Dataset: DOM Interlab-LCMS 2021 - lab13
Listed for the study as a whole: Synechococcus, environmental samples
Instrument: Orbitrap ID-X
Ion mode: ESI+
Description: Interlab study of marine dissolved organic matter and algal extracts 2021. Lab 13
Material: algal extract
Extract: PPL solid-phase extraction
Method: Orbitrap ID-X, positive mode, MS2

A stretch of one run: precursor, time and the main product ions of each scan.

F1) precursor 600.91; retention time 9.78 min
403.62 1000; 229.37 622; 404.63 366
173.55 283; 265.52 258; 155.26 201
339.63 189; 303.44 130; 173.29 125
247.49 108; 109.21 101; 357.65 93
173.54 77; 340.63 74

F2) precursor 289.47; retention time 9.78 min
248.41 1000; 289.47 362; 231.37 290
171.31 122; 248.48 102; 271.44 91
57.13 73; 289.55 57; 173.54 53
199.31 50; 177.27 42; 121.22 41
57.09 41; 119.20 40

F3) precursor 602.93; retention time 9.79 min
351.60 1000; 387.61 596; 173.54 430
277.49 358; 352.61 277; 313.50 245
388.62 222; 405.62 222; 229.37 213
133.23 197; 259.46 196; 161.29 110
173.54 105; 109.21 97

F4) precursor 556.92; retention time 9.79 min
327.58 1000; 359.64 294; 173.54 278
217.41 265; 235.44 265; 279.37 252
328.58 247; 360.64 100; 377.66 99
229.37 88; 556.84 88; 271.50 82
97.20 70; 218.42 64

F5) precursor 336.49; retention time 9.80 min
259.37 1000; 101.16 655; 129.18 525
319.45 284; 241.34 274; 336.55 269
223.35 252; 95.18 161; 173.54 123
205.33 122; 260.37 102; 131.19 98
199.29 80; 213.32 75

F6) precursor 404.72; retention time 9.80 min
404.72 1000; 136.25 591; 181.27 142
85.19 74; 173.54 57; 113.21 53
108.19 50; 199.29 41; 139.21 39
137.25 30; 404.69 27; 189.30 24
121.22 20; 95.18 19

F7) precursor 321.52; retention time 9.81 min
289.47 1000; 271.44 583; 199.31 260
321.52 158; 253.41 133; 280.37 132
321.58 123; 290.47 117; 243.42 116
181.28 114; 261.44 109; 173.54 107
233.38 103; 105.17 96

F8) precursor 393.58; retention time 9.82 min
393.58 1000; 173.55 167; 173.54 147
338.43 109; 393.70 91; 393.61 76
191.30 49; 127.24 32; 305.72 30
73.57 29; 136.92 29; 344.32 29
145.34 28; 112.82 27

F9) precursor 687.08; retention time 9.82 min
327.58 1000; 173.55 230; 328.58 208
271.50 146; 345.61 71; 121.22 39
217.41 36; 225.44 32; 235.44 31
405.57 30

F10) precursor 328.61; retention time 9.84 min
172.30 1000; 140.25 255; 95.18 108
328.61 70; 173.31 67; 97.20 59
170.25 55; 69.14 43; 111.23 30

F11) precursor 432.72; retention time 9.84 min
432.73 1000; 164.26 707; 136.20 673
432.67 61; 109.21 48; 95.14 44
173.54 44; 150.24 44; 146.85 43
432.77 41; 81.15 37; 146.85 36
112.93 35; 95.18 34

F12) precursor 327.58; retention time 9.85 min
172.30 1000; 170.25 297; 95.18 264
140.25 242; 109.21 147; 327.58 142
81.15 129; 327.40 124; 69.14 97
144.21 79; 67.12 68; 97.20 63
217.41 62; 123.20 60

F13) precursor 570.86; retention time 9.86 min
235.44 1000; 217.41 755; 327.58 278
309.55 241; 95.18 235; 236.44 227
218.41 168; 81.15 152; 135.25 130
109.21 121; 123.24 106; 161.29 100
173.54 90; 151.30 89

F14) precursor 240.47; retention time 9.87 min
240.47 1000; 173.54 181; 180.32 174
57.13 129; 177.15 120; 240.43 95
95.18 85; 109.21 80; 227.35 79
163.27 74; 212.41 73; 115.09 70
93.16 64; 135.25 60

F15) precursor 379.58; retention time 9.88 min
379.59 1000; 250.33 270; 232.31 204
173.54 173; 195.30 99; 173.55 90
81.15 56; 379.68 53; 379.55 53
121.22 52; 379.55 50; 153.24 40
115.19 38; 69.14 37

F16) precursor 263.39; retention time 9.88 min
263.39 1000; 193.24 722; 173.54 187
217.34 184; 165.22 104; 189.31 89
149.21 76; 207.27 74; 263.42 68
173.55 62; 69.14 54; 147.26 51
175.28 48; 159.24 45

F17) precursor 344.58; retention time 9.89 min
241.47 1000; 240.47 262; 344.60 179
100.21 173; 125.22 131; 209.09 123
281.15 115; 174.32 92; 344.63 88
157.28 81; 109.21 73; 81.15 61
312.53 57; 97.20 55

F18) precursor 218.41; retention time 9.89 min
218.41 1000; 115.09 225; 218.43 225
177.15 208; 138.12 176; 173.54 169
218.21 156; 195.18 143; 55.99 93
92.14 84; 106.17 70; 93.15 43
88.16 34; 177.13 31

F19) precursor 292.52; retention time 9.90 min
292.52 1000; 183.28 165; 173.55 116
109.17 81; 173.54 74; 81.15 69
99.14 68; 292.55 62; 165.25 61
137.23 50; 229.33 49; 251.30 45
123.20 42; 275.44 39

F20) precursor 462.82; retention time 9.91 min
136.25 1000; 462.82 536; 462.78 107
137.25 84; 173.54 65; 150.28 60
125.22 51; 97.20 44; 137.18 44
462.71 43; 71.16 42; 462.67 40
146.85 38; 145.25 36

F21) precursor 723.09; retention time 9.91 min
363.59 1000; 235.44 449; 217.41 332
364.60 238; 327.58 233; 381.62 192
345.56 181; 309.55 138; 173.54 122
173.55 80; 236.44 73; 95.18 67
328.58 66; 109.21 59

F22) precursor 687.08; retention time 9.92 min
327.58 1000; 328.58 195; 271.50 157
173.54 111; 345.61 105; 173.55 43
235.44 37; 272.50 34; 97.20 32
217.41 31

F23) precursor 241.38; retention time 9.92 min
227.35 1000; 163.27 597; 135.25 374
95.18 259; 145.25 225; 93.16 159
107.19 156; 181.30 128; 121.22 124
81.15 104; 173.54 77; 200.44 70
79.13 70; 83.17 69

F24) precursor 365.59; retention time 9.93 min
365.59 1000; 365.56 197; 173.54 192
173.55 89; 365.62 73; 183.28 64
109.21 60; 191.30 60; 121.22 58
323.70 56; 365.68 55; 78.83 53
251.45 52; 325.48 52

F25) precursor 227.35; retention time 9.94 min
163.27 1000; 227.35 944; 135.25 707
93.16 441; 95.18 432; 120.09 406
145.25 364; 107.19 330; 181.30 302
81.15 281; 109.21 273; 164.13 256
209.32 250; 55.11 175

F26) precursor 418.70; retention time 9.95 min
136.20 1000; 418.70 547; 418.75 51
137.20 40; 251.45 38

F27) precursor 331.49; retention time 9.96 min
229.36 1000; 303.47 548; 271.41 330
257.38 281; 331.54 209; 299.44 196
331.57 184; 331.49 164; 149.21 161
331.52 137; 173.54 87; 173.55 84
331.61 79; 255.40 74

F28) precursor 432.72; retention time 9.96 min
136.20 1000; 432.73 708; 164.26 66
137.20 34

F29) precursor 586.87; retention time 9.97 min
325.56 1000; 551.80 729; 173.54 397
326.56 298; 552.80 293; 251.45 258
141.23 246; 109.21 93; 95.18 91
252.45 77; 81.15 61; 99.18 50
239.84 49; 359.76 48

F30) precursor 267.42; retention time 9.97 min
165.29 1000; 267.42 577; 249.40 492
103.14 299; 193.28 277; 123.17 197
95.14 185; 226.42 140; 253.39 137
109.17 109; 161.29 89; 179.25 77
235.37 75; 107.19 75
